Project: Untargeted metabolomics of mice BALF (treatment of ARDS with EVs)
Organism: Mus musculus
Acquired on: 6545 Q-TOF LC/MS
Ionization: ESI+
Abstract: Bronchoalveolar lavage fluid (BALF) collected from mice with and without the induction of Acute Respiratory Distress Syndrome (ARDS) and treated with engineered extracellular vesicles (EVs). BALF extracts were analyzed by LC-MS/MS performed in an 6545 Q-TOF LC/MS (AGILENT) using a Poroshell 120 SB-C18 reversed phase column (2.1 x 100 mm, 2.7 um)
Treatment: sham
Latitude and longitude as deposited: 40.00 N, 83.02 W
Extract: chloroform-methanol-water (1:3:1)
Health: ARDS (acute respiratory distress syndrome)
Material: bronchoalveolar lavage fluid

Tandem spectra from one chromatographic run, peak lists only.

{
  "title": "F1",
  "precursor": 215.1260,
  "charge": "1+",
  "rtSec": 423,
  "mz": [215.1270, 84.9602, 136.9327, 140.9193, 196.9915, 178.9748, 90.9468, 152.9235, 149.0244, 138.9752, 170.9256, 178.8687, 81.9954, 124.9024, 182.9729, 161.0549, 183.0280, 82.9786],
  "intensity": [999, 235, 165, 88, 77, 72, 64, 60, 59, 57, 47, 44, 39, 38, 34, 28, 21, 21]
}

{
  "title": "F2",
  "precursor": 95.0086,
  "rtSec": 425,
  "mz": [95.0082, 92.9937, 74.9983, 76.9980, 80.9530, 54.9581],
  "intensity": [999, 179, 95, 92, 65, 7]
}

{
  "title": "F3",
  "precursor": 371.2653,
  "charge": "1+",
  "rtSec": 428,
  "mz": [210.1493, 354.2427, 227.1749, 337.2102, 171.0993, 244.2022, 223.0271, 353.2540, 336.2244, 282.8946, 199.0342, 80.9481, 371.2666, 240.9190, 214.9146, 153.0553, 283.1128, 303.3425],
  "intensity": [999, 514, 404, 296, 199, 159, 100, 98, 90, 86, 83, 80, 71, 69, 68, 61, 59, 59]
}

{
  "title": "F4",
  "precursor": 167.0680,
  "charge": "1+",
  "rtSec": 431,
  "mz": [84.9594, 88.9526, 120.9542, 102.9441, 148.9990, 75.0002, 156.8838, 136.9849, 104.9489, 130.9341, 106.9752, 149.0221, 121.9562, 112.9866, 86.9375, 122.9689, 81.0700, 56.9630],
  "intensity": [999, 843, 608, 469, 320, 265, 264, 257, 243, 214, 209, 196, 190, 177, 177, 172, 152, 146]
}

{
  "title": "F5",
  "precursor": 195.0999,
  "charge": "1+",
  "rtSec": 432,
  "mz": [84.9604, 163.0053, 142.9500, 130.9457, 120.9547, 151.0940, 177.0325, 118.9463, 163.0862, 138.0632, 133.0056, 176.9946, 89.0604, 176.9504, 147.0196, 144.9356, 130.9870, 86.9517],
  "intensity": [999, 184, 172, 168, 113, 107, 96, 93, 77, 77, 75, 73, 73, 72, 62, 58, 56, 54]
}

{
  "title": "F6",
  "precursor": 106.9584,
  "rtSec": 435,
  "mz": [74.9319, 77.0185, 106.9607, 84.9614, 89.0178, 97.9586, 87.9645, 88.9527, 75.0036, 90.9421, 59.0047],
  "intensity": [999, 731, 426, 255, 253, 202, 189, 185, 119, 74, 44]
}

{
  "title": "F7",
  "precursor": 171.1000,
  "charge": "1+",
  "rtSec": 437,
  "mz": [171.0997, 152.9841, 90.9933, 121.0070, 74.9294, 120.9522, 111.0775, 70.9781, 122.9676, 95.9572, 74.9373, 116.9282, 139.0157],
  "intensity": [999, 525, 475, 395, 362, 359, 346, 310, 282, 256, 143, 121, 49]
}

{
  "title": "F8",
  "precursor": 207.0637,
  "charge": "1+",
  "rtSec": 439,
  "mz": [207.0615, 163.0729, 102.0534, 188.9085, 162.8907, 174.9526, 186.1170, 156.9762, 189.0135, 128.9817, 130.9768, 84.9599, 102.9500, 146.9265, 142.1322, 188.9352, 102.0734, 192.8886],
  "intensity": [999, 452, 290, 272, 217, 168, 150, 138, 116, 115, 114, 110, 66, 63, 62, 56, 48, 43]
}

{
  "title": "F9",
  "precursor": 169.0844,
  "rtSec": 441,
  "mz": [169.0834, 136.9310, 151.0363, 136.9674, 151.0718, 141.0038, 118.9181, 90.9488, 150.9902, 123.0010],
  "intensity": [999, 856, 304, 139, 131, 116, 72, 34, 32, 20]
}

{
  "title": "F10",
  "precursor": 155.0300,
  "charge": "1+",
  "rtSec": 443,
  "mz": [95.0084, 90.9024, 90.9794, 75.0017, 76.9993, 136.9323, 92.9962, 64.9985, 84.9592, 106.9535, 123.0074, 126.0871, 124.9640, 85.0678, 137.0048, 122.9311, 118.9183, 109.0232],
  "intensity": [999, 532, 418, 292, 254, 252, 201, 200, 181, 139, 123, 120, 102, 98, 96, 94, 88, 82]
}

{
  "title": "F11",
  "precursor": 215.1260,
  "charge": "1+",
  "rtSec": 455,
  "mz": [215.1255, 136.9314, 140.9155, 84.9573, 196.9260, 182.9034, 183.0284, 164.9420, 56.9314, 174.8788, 155.0660, 196.8955, 151.0493, 182.8846, 150.9127, 169.0499, 148.9638, 142.8564],
  "intensity": [999, 230, 102, 101, 69, 59, 57, 41, 41, 34, 33, 20, 15, 13, 13, 12, 12, 7]
}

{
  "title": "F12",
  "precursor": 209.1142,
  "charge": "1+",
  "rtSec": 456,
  "mz": [84.9582, 209.1172, 88.9622, 190.9344, 162.9834, 177.0156, 146.9620, 155.0372, 154.8895, 172.9521, 158.9588, 190.9654, 164.1073, 162.9212, 176.9628, 158.9094, 61.0381, 103.0095],
  "intensity": [999, 948, 496, 435, 413, 362, 322, 319, 318, 299, 261, 204, 198, 180, 166, 164, 159, 137]
}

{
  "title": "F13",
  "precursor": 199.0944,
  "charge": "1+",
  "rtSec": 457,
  "mz": [84.9601, 199.0956, 166.9621, 120.9538, 138.9653, 154.9470, 139.0036, 152.9069, 166.8982, 180.9957, 105.0078, 134.9690, 148.9981, 80.9472, 122.9672, 150.9965, 166.9965, 180.9118],
  "intensity": [999, 470, 355, 341, 216, 176, 170, 152, 149, 132, 118, 110, 106, 102, 81, 70, 67, 67]
}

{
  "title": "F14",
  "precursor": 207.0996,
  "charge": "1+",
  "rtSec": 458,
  "mz": [84.9575, 207.1002, 130.9412, 111.0950, 128.9534, 133.0057, 110.9879, 174.9651, 156.9709, 195.0323, 161.0390, 163.0851, 135.9029, 128.9874, 168.0847, 201.2446, 163.1028, 153.1889],
  "intensity": [999, 907, 592, 426, 351, 260, 233, 227, 208, 204, 180, 164, 124, 103, 97, 65, 56, 47]
}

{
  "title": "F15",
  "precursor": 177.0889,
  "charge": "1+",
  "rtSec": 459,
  "mz": [84.9601, 144.9212, 158.9858, 112.9830, 119.0080, 131.0018, 93.0678, 101.0582, 147.0238, 98.9808, 129.0139, 114.9928, 130.9429, 144.9892, 158.9492, 102.9428, 84.0425],
  "intensity": [999, 164, 128, 103, 96, 69, 68, 67, 63, 50, 44, 44, 43, 35, 32, 32, 26]
}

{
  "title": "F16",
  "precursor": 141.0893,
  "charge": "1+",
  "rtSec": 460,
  "mz": [76.9285, 79.0139, 76.9974, 90.9804, 109.0213, 141.0908, 87.9382, 122.9552, 64.9393, 103.9256, 95.0189, 112.9904, 94.9973, 52.9986, 108.9463, 135.0981, 120.9488, 96.9467],
  "intensity": [999, 830, 350, 285, 281, 270, 236, 198, 187, 143, 134, 134, 103, 77, 67, 61, 58, 50]
}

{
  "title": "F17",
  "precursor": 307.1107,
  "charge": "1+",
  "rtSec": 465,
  "mz": [307.1097, 177.0505, 61.0385, 84.9572, 206.9145, 256.9544, 205.0413, 159.0294, 88.0779, 204.0601, 241.8812, 252.9023, 145.0165, 231.9363, 210.9019, 148.9586, 289.1150, 268.9178],
  "intensity": [999, 155, 129, 126, 116, 111, 108, 86, 80, 75, 70, 65, 65, 58, 52, 50, 49, 45]
}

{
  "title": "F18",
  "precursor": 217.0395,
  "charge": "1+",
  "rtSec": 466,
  "mz": [84.9599, 136.9830, 166.9969, 143.0386, 152.9763, 184.8797, 140.9243, 126.9451, 120.9522, 138.9316, 184.8278, 98.9771, 54.9848, 134.9416, 88.9514, 109.0346, 198.9414, 171.0312],
  "intensity": [999, 154, 126, 121, 94, 89, 80, 69, 63, 59, 58, 48, 47, 46, 39, 34, 31, 28]
}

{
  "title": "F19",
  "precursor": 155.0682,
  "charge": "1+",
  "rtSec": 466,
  "mz": [95.0083, 123.0029, 92.9924, 90.9024, 90.9798, 122.9298, 82.9606, 76.9965, 124.9647, 72.9385, 72.9856, 106.9545, 136.9320, 118.9196, 106.0123, 75.0014, 95.0396, 58.0649],
  "intensity": [999, 529, 458, 280, 246, 232, 171, 169, 161, 137, 131, 124, 122, 117, 99, 81, 78, 61]
}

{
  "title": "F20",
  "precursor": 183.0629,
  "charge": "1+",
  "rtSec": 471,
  "mz": [136.9318, 118.9221, 183.0601, 84.9593, 55.0557, 91.0555, 164.8889, 107.0347, 108.9586, 95.0839, 163.0161, 129.9464, 165.0512, 133.0275, 100.9532, 134.9213, 138.9056, 124.0751],
  "intensity": [999, 261, 227, 220, 207, 185, 158, 140, 135, 131, 129, 122, 116, 106, 90, 75, 75, 73]
}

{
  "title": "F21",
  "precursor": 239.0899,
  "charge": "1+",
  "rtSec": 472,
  "mz": [160.9385, 151.0406, 58.9584, 132.8863, 140.9200, 221.9149, 128.9543, 180.9860, 239.0886, 220.9939, 162.8913, 193.0605, 181.0129, 144.9124, 138.9794, 143.0075, 230.0811, 206.9540],
  "intensity": [999, 757, 753, 466, 403, 393, 352, 346, 333, 323, 317, 306, 291, 279, 213, 190, 149, 139]
}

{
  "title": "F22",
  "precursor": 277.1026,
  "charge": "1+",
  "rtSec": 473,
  "mz": [277.1051, 231.0910, 173.0496, 84.9603, 244.9140, 177.0530, 199.0296, 129.0183, 187.0618, 194.8589, 239.8856, 185.9741, 171.0328, 180.9469, 245.8973, 189.0872, 201.9023, 115.0047],
  "intensity": [999, 746, 522, 441, 279, 274, 265, 216, 202, 191, 191, 178, 120, 120, 117, 112, 111, 108]
}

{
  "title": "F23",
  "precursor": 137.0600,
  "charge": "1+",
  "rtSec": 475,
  "mz": [118.9207, 137.0610, 88.9953, 56.9662, 88.9347, 60.9373, 119.0081, 134.9398, 68.9844, 67.0546, 62.9910, 104.9237, 106.9619, 74.9313, 106.9952, 60.9867],
  "intensity": [999, 360, 220, 170, 137, 135, 134, 134, 111, 99, 73, 69, 54, 41, 39, 22]
}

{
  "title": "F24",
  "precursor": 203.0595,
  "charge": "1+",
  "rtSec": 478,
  "mz": [84.9595, 152.9805, 170.9905, 171.0173, 122.9698, 96.9952, 166.9922, 192.8855, 66.9825, 138.9594, 56.9635, 139.0452, 128.9861, 157.0525, 51.9404, 138.9353, 171.0634, 185.0054],
  "intensity": [999, 576, 194, 193, 139, 135, 130, 117, 116, 109, 98, 91, 88, 75, 69, 64, 54, 43]
}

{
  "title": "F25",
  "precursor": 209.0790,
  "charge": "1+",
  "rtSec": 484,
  "mz": [191.0681, 84.9594, 155.9287, 172.9589, 190.9972, 176.9627, 190.9701, 128.9408, 130.9468, 173.0929, 209.0770, 177.0908, 176.9804, 116.9939, 86.9536, 159.0891],
  "intensity": [999, 296, 212, 192, 170, 163, 150, 138, 129, 112, 111, 107, 100, 92, 44, 37]
}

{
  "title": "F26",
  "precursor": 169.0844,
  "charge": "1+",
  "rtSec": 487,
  "mz": [136.9315, 118.9204, 119.0089, 133.0249, 90.9473, 109.0662, 123.0102, 106.9944, 121.0123, 151.0367, 87.9418, 103.0130, 84.9591, 120.0048, 132.9850, 123.0808, 95.0837, 108.9666],
  "intensity": [999, 781, 385, 179, 162, 101, 91, 90, 87, 86, 84, 83, 74, 66, 62, 61, 59, 56]
}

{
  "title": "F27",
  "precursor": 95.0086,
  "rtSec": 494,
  "mz": [95.0085, 92.9912, 76.9969, 75.0028, 93.0351],
  "intensity": [999, 237, 60, 41, 9]
}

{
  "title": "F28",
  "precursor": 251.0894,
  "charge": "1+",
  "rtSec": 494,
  "mz": [123.0772, 84.9599, 218.9363, 161.0322, 172.9738, 188.1402, 193.0817, 251.0872, 222.9186, 128.9652, 204.9825, 190.9681, 106.9912, 210.0796, 84.0807, 214.9443, 129.1058, 193.0241],
  "intensity": [999, 971, 827, 816, 742, 734, 718, 714, 699, 696, 603, 527, 522, 362, 350, 342, 341, 309]
}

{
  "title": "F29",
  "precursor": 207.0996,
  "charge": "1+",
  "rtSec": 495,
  "mz": [84.9598, 157.0007, 189.9166, 120.9353, 86.9547, 170.9317, 140.9818, 162.8929, 130.9105, 150.9172, 88.9954, 174.8559, 158.9227, 126.9563, 207.0998, 126.9697, 88.1137, 111.0436],
  "intensity": [999, 300, 273, 270, 248, 222, 211, 205, 204, 194, 184, 151, 126, 117, 115, 99, 76, 66]
}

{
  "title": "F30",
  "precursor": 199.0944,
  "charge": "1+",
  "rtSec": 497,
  "mz": [120.9539, 180.9252, 100.9690, 166.9694, 84.9591, 181.0157, 70.9812, 136.9815, 180.9746, 68.9811, 166.9380, 104.9561, 150.9618, 92.8981, 148.9615, 85.0243, 137.0363, 122.9693],
  "intensity": [999, 498, 467, 365, 355, 346, 317, 298, 295, 261, 260, 258, 250, 234, 220, 184, 183, 163]
}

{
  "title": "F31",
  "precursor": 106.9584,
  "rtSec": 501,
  "mz": [74.9310, 106.9572, 75.0016, 88.9511, 77.0176, 97.9585, 89.0174, 93.0208, 88.9287, 105.0143, 90.9474, 79.0525, 84.9624],
  "intensity": [999, 659, 352, 184, 154, 137, 111, 105, 85, 56, 48, 38, 35]
}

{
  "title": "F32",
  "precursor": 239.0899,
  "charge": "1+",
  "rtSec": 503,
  "mz": [239.0912, 192.9643, 85.9625, 161.9244, 174.9322, 84.9592, 188.9121, 109.0626, 68.9812, 90.0333, 162.8945, 118.9387, 160.9398, 220.9059, 85.9841, 174.9711],
  "intensity": [999, 719, 453, 436, 390, 369, 333, 290, 163, 162, 133, 109, 107, 101, 53, 20]
}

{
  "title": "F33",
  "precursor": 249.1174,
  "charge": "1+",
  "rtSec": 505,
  "mz": [249.1156, 227.1062, 145.0168, 233.0715, 205.0901, 207.0069, 100.9914, 246.2136, 198.9340, 189.0449, 180.9420, 161.0612, 95.0261, 200.8972, 217.0494, 60.9510, 186.9006, 156.8887],
  "intensity": [999, 782, 522, 512, 202, 183, 143, 139, 119, 108, 102, 97, 94, 88, 85, 84, 84, 83]
}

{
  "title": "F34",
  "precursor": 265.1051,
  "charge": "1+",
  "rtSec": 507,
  "mz": [100.1138, 214.9289, 166.0366, 163.9355, 246.8944, 155.1140, 265.1024, 202.9729, 182.1496, 221.9137, 100.9472, 188.8937, 161.0941, 200.9428, 147.0191, 141.1173, 218.8899, 175.0114],
  "intensity": [999, 561, 483, 473, 436, 422, 413, 395, 392, 366, 274, 270, 260, 233, 214, 210, 210, 186]
}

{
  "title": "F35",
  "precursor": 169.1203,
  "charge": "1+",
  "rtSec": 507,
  "mz": [118.9216, 136.9309, 122.9475, 118.9550, 107.0845, 55.9791, 84.9571, 118.9712, 119.0095, 135.9434, 169.1198, 80.9532, 141.1781, 120.0137, 122.9705, 90.9462, 102.9708, 56.9627],
  "intensity": [999, 988, 384, 263, 231, 222, 155, 109, 107, 105, 98, 69, 67, 61, 58, 55, 52, 39]
}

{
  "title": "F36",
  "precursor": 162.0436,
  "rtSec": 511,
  "mz": [162.0440, 121.0643, 102.0167, 130.9629, 130.0174, 110.9739, 100.0178, 86.9765, 71.9477, 134.0203, 86.0173, 57.0311, 112.9888, 129.9284, 84.9563, 129.0026, 121.1201, 98.9727],
  "intensity": [999, 424, 142, 133, 130, 114, 92, 80, 70, 51, 51, 47, 40, 36, 24, 22, 19, 18]
}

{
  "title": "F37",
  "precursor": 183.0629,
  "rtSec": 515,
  "mz": [183.0628, 150.9890, 136.9314, 84.9601, 133.0253, 151.0327, 165.0886, 145.0167, 126.0386, 165.0481, 166.0928, 164.9347, 166.9109, 118.9813, 172.9506, 150.9301, 151.1087, 164.9554],
  "intensity": [999, 359, 341, 192, 152, 113, 104, 103, 88, 86, 57, 56, 51, 49, 44, 41, 39, 31]
}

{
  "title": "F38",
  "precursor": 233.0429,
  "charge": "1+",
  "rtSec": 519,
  "mz": [183.9526, 84.9587, 168.9917, 149.0205, 212.8852, 216.1168, 68.9802, 114.0367, 182.9666, 182.9300, 168.9465, 169.0635, 204.9794, 128.9531, 183.9921, 84.9872],
  "intensity": [999, 865, 783, 606, 588, 489, 476, 457, 425, 390, 304, 231, 229, 174, 66, 55]
}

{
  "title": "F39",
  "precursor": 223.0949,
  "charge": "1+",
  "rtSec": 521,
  "mz": [84.9606, 223.0939, 170.9215, 165.9262, 135.0749, 199.9386, 158.9613, 157.0146, 205.0262, 95.0818, 177.0891, 172.9338, 147.0875, 86.0803, 190.9657, 177.1282, 54.9224, 165.9671],
  "intensity": [999, 791, 653, 569, 490, 469, 377, 284, 272, 250, 224, 205, 154, 134, 114, 105, 91, 85]
}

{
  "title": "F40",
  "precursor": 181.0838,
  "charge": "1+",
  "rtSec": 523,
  "mz": [84.9601, 134.9440, 136.0751, 88.9880, 116.9326, 121.0064, 118.9621, 153.0203, 163.0396, 130.9906, 116.9801, 162.9350, 73.0633, 136.9263, 100.9520, 160.9380, 102.9968, 122.0291],
  "intensity": [999, 183, 174, 129, 127, 118, 101, 98, 85, 84, 83, 83, 78, 72, 70, 70, 61, 58]
}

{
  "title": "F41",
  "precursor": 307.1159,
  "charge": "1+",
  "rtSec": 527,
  "mz": [307.1156, 84.9567, 231.9110, 242.8827, 258.8964, 142.0495, 241.9297, 123.0401, 270.9071, 82.9437, 244.9144, 181.1045, 274.8762, 143.0185, 61.9757, 270.9380, 256.9484, 258.9364],
  "intensity": [999, 177, 161, 148, 134, 133, 105, 105, 101, 88, 84, 70, 44, 27, 24, 20, 19, 10]
}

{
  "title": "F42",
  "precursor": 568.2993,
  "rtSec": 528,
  "mz": [568.3005, 555.5192, 535.7857, 534.9192, 409.8873, 522.7360, 385.8772, 321.1298, 550.9164, 537.8947, 551.1967, 265.2237, 559.6678, 541.9968, 555.6247],
  "intensity": [999, 78, 53, 32, 19, 19, 18, 16, 12, 10, 10, 9, 7, 6, 6]
}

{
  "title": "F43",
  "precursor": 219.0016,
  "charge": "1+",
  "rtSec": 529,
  "mz": [175.0055, 70.9800, 84.9597, 82.9460, 124.9561, 136.9323, 138.9790, 168.9871, 145.0095, 129.0006, 187.0241, 174.9631, 200.8994, 144.9964, 141.0226, 142.9814, 56.9634, 187.0776],
  "intensity": [999, 468, 209, 176, 146, 132, 118, 112, 109, 102, 97, 78, 77, 77, 64, 59, 54, 43]
}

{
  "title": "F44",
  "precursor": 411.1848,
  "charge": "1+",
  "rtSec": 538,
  "mz": [411.1848, 323.1841, 283.1318, 393.1707, 166.0185, 378.8868, 360.8657, 354.3400, 271.0218, 223.0914, 127.0756, 360.8932, 323.1137, 266.8410, 266.1220, 299.0731, 366.1753, 393.1214],
  "intensity": [999, 128, 100, 59, 43, 33, 26, 25, 24, 23, 21, 20, 20, 18, 18, 16, 16, 15]
}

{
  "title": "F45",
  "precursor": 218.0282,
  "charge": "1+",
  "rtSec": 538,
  "mz": [185.9556, 71.0493, 57.0678, 174.0993, 110.0022, 155.1027, 183.0799, 139.0410, 139.9840, 80.9468, 139.9980, 169.9638, 141.9830, 109.9605, 84.9607, 119.0826, 128.0075, 136.9104],
  "intensity": [999, 934, 904, 899, 887, 700, 659, 625, 550, 471, 439, 392, 376, 316, 280, 187, 88, 82]
}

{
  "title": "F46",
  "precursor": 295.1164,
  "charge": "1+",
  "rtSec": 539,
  "mz": [295.1182, 239.0539, 226.8940, 277.1005, 244.9714, 226.8513, 205.8802, 227.0620, 256.9584, 252.9889, 90.9776, 100.1102, 186.9891, 151.0345, 172.9804, 250.8902, 219.0957, 259.0923],
  "intensity": [999, 506, 356, 294, 288, 211, 196, 117, 117, 108, 102, 91, 84, 74, 71, 69, 69, 68]
}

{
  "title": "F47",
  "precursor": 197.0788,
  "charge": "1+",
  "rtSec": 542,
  "mz": [98.9877, 133.1033, 132.9063, 84.9562, 136.9314, 133.0264, 102.9710, 127.0413, 179.0216, 166.0216, 165.0515, 106.9510, 124.9399, 132.9857, 146.9308, 166.9868, 147.0845, 118.9160],
  "intensity": [999, 954, 850, 762, 702, 607, 559, 533, 529, 467, 437, 348, 336, 306, 249, 223, 151, 121]
}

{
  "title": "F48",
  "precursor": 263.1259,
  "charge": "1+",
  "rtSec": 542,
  "mz": [263.1256, 203.9069, 84.9601, 212.9424, 71.0866, 180.8788, 56.9650, 217.0399, 215.8861, 156.8916, 118.9913, 202.8929, 159.0585, 244.9267, 198.9118, 83.0837, 222.8898, 226.9559],
  "intensity": [999, 270, 222, 201, 169, 161, 160, 155, 155, 154, 151, 142, 130, 126, 103, 100, 87, 80]
}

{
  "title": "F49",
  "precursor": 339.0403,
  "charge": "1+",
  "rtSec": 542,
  "mz": [249.0066, 204.9813, 83.0206, 160.9932, 224.9218, 276.8907, 205.1187, 251.1240, 307.1516, 61.0384, 321.1126, 303.1143, 183.9147, 188.9432, 246.9942, 198.9586, 194.8535, 179.1055],
  "intensity": [999, 676, 214, 200, 198, 154, 147, 143, 139, 131, 128, 123, 120, 113, 103, 96, 92, 88]
}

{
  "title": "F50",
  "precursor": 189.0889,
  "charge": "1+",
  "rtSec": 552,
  "mz": [130.9221, 125.0426, 116.9314, 150.9868, 125.0955, 162.8943, 130.9625],
  "intensity": [999, 853, 712, 696, 405, 225, 34]
}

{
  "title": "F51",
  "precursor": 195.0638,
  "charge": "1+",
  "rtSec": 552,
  "mz": [84.9604, 116.9304, 106.9735, 148.9575, 115.9229, 176.9499, 118.9489, 142.9399, 130.9458, 153.0037, 134.9368, 162.9329, 158.9760, 98.9741, 145.0036, 177.1490, 143.9275, 113.9550],
  "intensity": [999, 229, 182, 162, 161, 157, 152, 134, 124, 123, 109, 100, 93, 71, 60, 57, 55, 52]
}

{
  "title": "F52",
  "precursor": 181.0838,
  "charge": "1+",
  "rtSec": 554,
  "mz": [84.9590, 134.9416, 116.9328, 58.0667, 162.9338, 136.9307, 149.0245, 123.9097, 135.9057, 121.0058, 110.0194, 135.0263, 133.0026, 148.9977, 137.9744, 163.0362, 181.0810, 150.9636],
  "intensity": [999, 213, 200, 163, 147, 121, 99, 89, 87, 84, 80, 75, 48, 36, 30, 27, 25, 24]
}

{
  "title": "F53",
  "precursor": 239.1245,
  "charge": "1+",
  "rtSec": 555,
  "mz": [239.1250, 181.0836, 111.0148, 160.9069, 207.0966, 83.0871, 156.0760, 160.9372, 182.9049, 84.9568, 86.9541, 174.9530, 165.0024, 195.9534, 188.9688, 206.9142, 188.9063, 170.0953],
  "intensity": [999, 639, 541, 533, 532, 462, 456, 430, 387, 274, 255, 247, 190, 174, 165, 144, 144, 140]
}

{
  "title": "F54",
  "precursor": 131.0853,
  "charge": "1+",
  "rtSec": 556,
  "mz": [84.9595, 131.0851, 91.0535, 54.9463, 70.9823, 116.0635, 54.9851, 80.9738, 56.9650],
  "intensity": [999, 321, 281, 61, 34, 32, 26, 24, 23]
}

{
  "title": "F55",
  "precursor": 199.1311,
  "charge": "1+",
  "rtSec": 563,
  "mz": [199.1303, 84.9567, 100.9714, 182.1505, 120.9539, 135.1185, 152.8973, 125.0920, 150.9623, 162.9702, 134.9729, 70.9794, 181.0841, 134.9364, 74.9289, 95.0232, 180.8941, 181.0157],
  "intensity": [999, 272, 147, 133, 131, 124, 124, 119, 114, 101, 100, 75, 75, 70, 59, 40, 34, 33]
}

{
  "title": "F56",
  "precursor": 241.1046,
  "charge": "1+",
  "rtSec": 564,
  "mz": [141.0522, 100.1112, 241.1032, 97.0879, 209.1158, 204.9042, 162.9316, 155.1120, 140.0388, 84.0794, 55.0513, 179.9137, 182.1539, 188.1204, 108.9621, 190.9675, 98.9830, 141.0278],
  "intensity": [999, 583, 466, 417, 410, 389, 275, 243, 232, 213, 142, 124, 104, 104, 103, 101, 80, 78]
}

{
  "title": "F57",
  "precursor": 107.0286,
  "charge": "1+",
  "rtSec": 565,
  "mz": [75.0021, 59.0067, 74.9297, 58.9688, 97.9574, 89.0200, 77.0194, 91.0546, 89.1047, 89.0454, 75.0336],
  "intensity": [999, 671, 586, 386, 164, 142, 69, 45, 34, 32, 21]
}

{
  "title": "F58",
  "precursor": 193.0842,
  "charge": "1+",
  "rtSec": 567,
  "mz": [84.9581, 160.9895, 85.0126, 131.0070, 128.9533, 160.0248, 97.9377, 193.0857, 128.9850, 137.0901, 129.0026, 97.0633, 116.9322, 105.0010, 70.9804, 137.9156, 84.9817, 97.9726],
  "intensity": [999, 712, 690, 619, 526, 476, 427, 372, 348, 335, 231, 220, 204, 204, 125, 82, 81, 20]
}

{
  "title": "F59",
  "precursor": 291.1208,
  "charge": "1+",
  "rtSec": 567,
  "mz": [245.1035, 187.0625, 166.0710, 246.8723, 183.1805, 175.0900, 192.8891, 62.9793, 205.0504, 240.9196, 272.9687, 164.8717, 182.8844, 121.1012, 230.9890, 70.9782, 222.9081, 201.0626],
  "intensity": [999, 790, 656, 560, 450, 417, 333, 329, 324, 275, 262, 251, 243, 233, 231, 206, 203, 199]
}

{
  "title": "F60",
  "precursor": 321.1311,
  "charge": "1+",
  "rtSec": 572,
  "mz": [321.1310, 184.9374, 249.2460, 115.0080, 159.0291, 213.0678, 193.1241, 207.1003, 270.9460, 270.9037, 252.9385, 247.0017, 240.9185, 167.1004, 302.8831, 261.0987, 251.1572, 84.9582],
  "intensity": [999, 179, 163, 125, 106, 98, 84, 83, 81, 75, 73, 73, 73, 69, 69, 64, 63, 61]
}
